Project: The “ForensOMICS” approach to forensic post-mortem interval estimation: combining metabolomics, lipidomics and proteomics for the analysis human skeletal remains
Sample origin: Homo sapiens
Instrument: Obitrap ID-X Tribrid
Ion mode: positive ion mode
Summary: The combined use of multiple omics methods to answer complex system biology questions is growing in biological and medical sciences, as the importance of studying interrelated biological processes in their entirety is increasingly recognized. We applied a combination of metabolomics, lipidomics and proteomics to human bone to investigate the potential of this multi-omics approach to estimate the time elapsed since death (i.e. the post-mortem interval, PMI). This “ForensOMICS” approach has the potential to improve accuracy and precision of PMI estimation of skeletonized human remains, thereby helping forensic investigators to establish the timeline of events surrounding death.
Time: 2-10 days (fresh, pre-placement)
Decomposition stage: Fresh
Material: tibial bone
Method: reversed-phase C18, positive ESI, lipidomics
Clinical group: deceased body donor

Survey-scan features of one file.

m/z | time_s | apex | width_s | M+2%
879.614 | 163 | 1.8e6 | 6 | -
901.628 | 163 | 1.6e6 | 4 | -
607.097 | 163 | 1.5e6 | 7 | -
628.502 | 163 | 7.9e5 | 4 | -
592.421 | 164 | 1.3e6 | 7 | -
857.601 | 166 | 2.2e6 | 7 | -
577.746 | 166 | 1.6e6 | 7 | -
835.588 | 167 | 3.0e6 | 8 | -
1008.741 | 167 | 2.3e6 | 6 | -
1052.769 | 167 | 1.9e6 | 7 | 21
563.070 | 167 | 1.8e6 | 7 | -
546.355 | 167 | 1.6e6 | 6 | -
608.325 | 167 | 5.3e5 | 4 | -
563.405 | 168 | 1.8e6 | 6 | -
836.089 | 169 | 3.1e6 | 7 | -
491.376 | 169 | 2.8e6 | 6 | -
548.395 | 169 | 2.6e6 | 7 | -
550.388 | 169 | 1.3e6 | 6 | -
563.739 | 169 | 8.7e5 | 7 | -
358.369 | 169 | 8.5e5 | 5 | -
354.338 | 169 | 7.1e5 | 5 | -
964.716 | 170 | 2.6e6 | 5 | 21
534.054 | 170 | 1.9e6 | 6 | -
700.537 | 170 | 6.8e5 | 17 | -
534.389 | 172 | 9.9e5 | 6 | -
400.380 | 172 | 7.6e5 | 4 | -
378.360 | 172 | 7.6e5 | 9 | -
545.454 | 172 | 5.7e5 | 8 | -
920.689 | 172 | 2.4e6 | 6 | 14
533.720 | 172 | 2.1e6 | 6 | -
430.391 | 172 | 1.6e6 | 5 | -
469.363 | 172 | 1.5e6 | 6 | -
500.397 | 172 | 5.6e5 | 8 | -
528.428 | 173 | 8.0e5 | 8 | -
519.044 | 173 | 1.3e6 | 7 | -
482.326 | 173 | 8.9e5 | 6 | -
876.663 | 174 | 2.5e6 | 7 | -
686.557 | 174 | 7.7e5 | 11 | -
571.466 | 174 | 1.1e6 | 11 | -
431.386 | 178 | 2.1e6 | 5 | -
385.381 | 178 | 6.1e5 | 6 | -
832.638 | 178 | 2.6e6 | 5 | -
508.378 | 178 | 5.7e5 | 8 | -
371.103 | 179 | 5.6e5 | 6 | -
788.611 | 182 | 3.5e6 | 5 | -
689.495 | 182 | 3.0e6 | 5 | -
702.539 | 182 | 2.8e6 | 3 | -
498.279 | 182 | 2.6e6 | 3 | -
746.564 | 182 | 2.3e6 | 3 | -
694.563 | 182 | 2.2e6 | 2 | -
705.014 | 182 | 2.2e6 | 7 | -
711.507 | 182 | 2.1e6 | 3 | 13
367.334 | 182 | 2.1e6 | 3 | -
684.542 | 182 | 1.9e6 | 12 | -
710.558 | 182 | 1.9e6 | 7 | -
712.574 | 182 | 1.7e6 | 12 | -
610.469 | 182 | 1.6e6 | 7 | -
667.983 | 182 | 1.6e6 | 3 | -
755.534 | 182 | 1.5e6 | 5 | -
734.022 | 182 | 1.4e6 | 7 | -
778.048 | 182 | 1.4e6 | 2 | -
466.412 | 182 | 1.4e6 | 3 | -
668.547 | 182 | 1.4e6 | 3 | -
656.228 | 182 | 1.3e6 | 6 | 45
688.523 | 182 | 1.3e6 | 3 | -
628.196 | 182 | 1.3e6 | 6 | 45
540.449 | 182 | 1.2e6 | 3 | -
835.587 | 182 | 1.2e6 | 3 | -
408.370 | 182 | 1.2e6 | 3 | -
483.410 | 182 | 1.2e6 | 3 | -
496.423 | 182 | 1.2e6 | 3 | -
695.512 | 182 | 1.2e6 | 4 | -
452.396 | 182 | 1.2e6 | 2 | -
527.437 | 182 | 1.1e6 | 6 | -
505.392 | 182 | 1.1e6 | 4 | -
453.221 | 182 | 1.1e6 | 6 | -
872.646 | 182 | 1.1e6 | 4 | -
732.548 | 182 | 1.0e6 | 3 | -
879.613 | 182 | 1.0e6 | 2 | -
878.641 | 182 | 9.8e5 | 4 | -
393.208 | 182 | 9.7e5 | 3 | -
640.517 | 182 | 9.6e5 | 6 | -
857.601 | 182 | 9.6e5 | 3 | -
698.522 | 182 | 9.4e5 | 9 | -
670.490 | 182 | 8.5e5 | 10 | -
540.412 | 182 | 8.4e5 | 3 | -
672.494 | 182 | 8.3e5 | 3 | -
510.438 | 182 | 8.1e5 | 6 | -
821.572 | 182 | 8.1e5 | 3 | -
799.561 | 182 | 8.0e5 | 18 | -
586.469 | 182 | 7.9e5 | 5 | -
671.490 | 182 | 7.8e5 | 3 | -
705.515 | 182 | 7.8e5 | 3 | -
717.525 | 182 | 7.6e5 | 7 | -
628.465 | 182 | 7.2e5 | 3 | -
716.524 | 182 | 7.1e5 | 2 | -
452.360 | 182 | 6.9e5 | 3 | -
624.457 | 182 | 6.8e5 | 3 | -
388.256 | 182 | 6.8e5 | 3 | -
860.668 | 182 | 6.8e5 | 3 | -
439.384 | 182 | 6.5e5 | 3 | -
364.344 | 182 | 6.4e5 | 4 | -
592.756 | 182 | 6.3e5 | 3 | -
602.444 | 182 | 5.5e5 | 5 | -
829.624 | 182 | 5.5e5 | 5 | -
741.566 | 182 | 5.5e5 | 2 | -
884.646 | 182 | 5.4e5 | 3 | -
504.392 | 182 | 5.3e5 | 3 | -
628.501 | 182 | 5.3e5 | 4 | -
744.586 | 183 | 3.7e6 | 5 | -
658.512 | 183 | 3.7e6 | 3 | -
510.393 | 183 | 3.4e6 | 6 | -
600.470 | 183 | 2.5e6 | 3 | -
556.443 | 183 | 2.5e6 | 4 | 25
813.575 | 183 | 2.3e6 | 2 | -
644.497 | 183 | 2.0e6 | 3 | -
673.500 | 183 | 1.8e6 | 3 | -
834.615 | 183 | 1.6e6 | 3 | -
948.719 | 183 | 1.4e6 | 3 | -
792.565 | 183 | 1.4e6 | 3 | -
584.453 | 183 | 1.1e6 | 3 | -
898.663 | 183 | 1.0e6 | 6 | -
714.517 | 183 | 1.0e6 | 11 | -
904.693 | 183 | 9.9e5 | 3 | -
776.574 | 183 | 9.6e5 | 3 | -
920.687 | 183 | 9.6e5 | 3 | -
631.495 | 183 | 9.5e5 | 3 | -
740.533 | 183 | 9.1e5 | 10 | -
964.714 | 183 | 8.7e5 | 5 | -
1168.852 | 183 | 8.3e5 | 3 | -
687.483 | 183 | 8.2e5 | 7 | -
870.631 | 183 | 8.1e5 | 16 | -
843.589 | 183 | 7.5e5 | 3 | -
513.421 | 183 | 7.2e5 | 9 | -
826.605 | 183 | 7.0e5 | 22 | -
692.548 | 183 | 6.9e5 | 5 | -
901.629 | 183 | 6.6e5 | 3 | -
1024.731 | 183 | 6.5e5 | 7 | -
865.597 | 183 | 6.2e5 | 2 | -
554.465 | 183 | 6.1e5 | 5 | -
1006.720 | 183 | 6.0e5 | 4 | -
945.656 | 183 | 5.9e5 | 3 | -
1034.751 | 183 | 5.8e5 | 19 | -
862.643 | 183 | 5.8e5 | 3 | -
662.464 | 183 | 5.7e5 | 5 | -
365.318 | 183 | 5.5e5 | 3 | -
582.438 | 183 | 5.5e5 | 10 | -
613.485 | 183 | 5.5e5 | 3 | -
1018.753 | 183 | 5.5e5 | 9 | -
816.642 | 183 | 5.5e5 | 5 | -
702.504 | 183 | 5.3e5 | 4 | -
850.606 | 183 | 5.2e5 | 3 | -
511.397 | 185 | 1.0e6 | 7 | -
531.388 | 186 | 7.7e5 | 5 | -
741.535 | 186 | 6.9e5 | 7 | -
651.485 | 186 | 6.7e5 | 5 | -
530.407 | 186 | 6.7e5 | 9 | -
575.415 | 186 | 6.6e5 | 11 | -
441.254 | 186 | 5.9e5 | 5 | -
772.617 | 186 | 5.6e5 | 6 | -
1015.707 | 186 | 5.5e5 | 5 | -
700.559 | 187 | 1.8e6 | 6 | -
393.349 | 187 | 9.3e5 | 6 | -
730.546 | 187 | 6.0e5 | 7 | -
495.368 | 188 | 6.9e5 | 6 | -
518.443 | 189 | 9.1e5 | 7 | -
523.362 | 190 | 8.2e5 | 5 | -
518.407 | 190 | 2.3e6 | 7 | -
546.438 | 190 | 2.2e6 | 6 | -
544.459 | 190 | 2.1e6 | 6 | -
594.948 | 190 | 1.6e6 | 5 | -
616.961 | 190 | 1.4e6 | 7 | -
728.532 | 190 | 1.3e6 | 12 | -
880.652 | 190 | 1.2e6 | 7 | -
857.601 | 190 | 1.2e6 | 3 | -
882.667 | 190 | 1.2e6 | 17 | -
698.594 | 190 | 1.2e6 | 7 | -
754.548 | 190 | 1.1e6 | 7 | -
812.626 | 190 | 1.1e6 | 14 | -
483.371 | 190 | 1.1e6 | 7 | -
549.378 | 190 | 1.1e6 | 10 | -
855.640 | 190 | 1.1e6 | 10 | -
617.515 | 190 | 1.0e6 | 5 | -
521.383 | 190 | 9.9e5 | 7 | -
1010.750 | 190 | 9.7e5 | 21 | -
836.590 | 190 | 9.1e5 | 5 | -
990.725 | 190 | 8.7e5 | 12 | -
701.563 | 190 | 8.5e5 | 6 | -
912.678 | 190 | 8.0e5 | 5 | -
868.652 | 190 | 8.0e5 | 6 | -
756.563 | 190 | 7.9e5 | 14 | -
999.713 | 190 | 7.9e5 | 4 | -
859.593 | 190 | 7.6e5 | 5 | -
675.520 | 190 | 7.3e5 | 6 | -
629.473 | 190 | 7.1e5 | 7 | -
1001.730 | 190 | 7.1e5 | 13 | -
853.623 | 190 | 6.9e5 | 13 | -
642.531 | 190 | 6.7e5 | 7 | -
1013.770 | 190 | 6.5e5 | 9 | -
975.723 | 190 | 6.5e5 | 4 | -
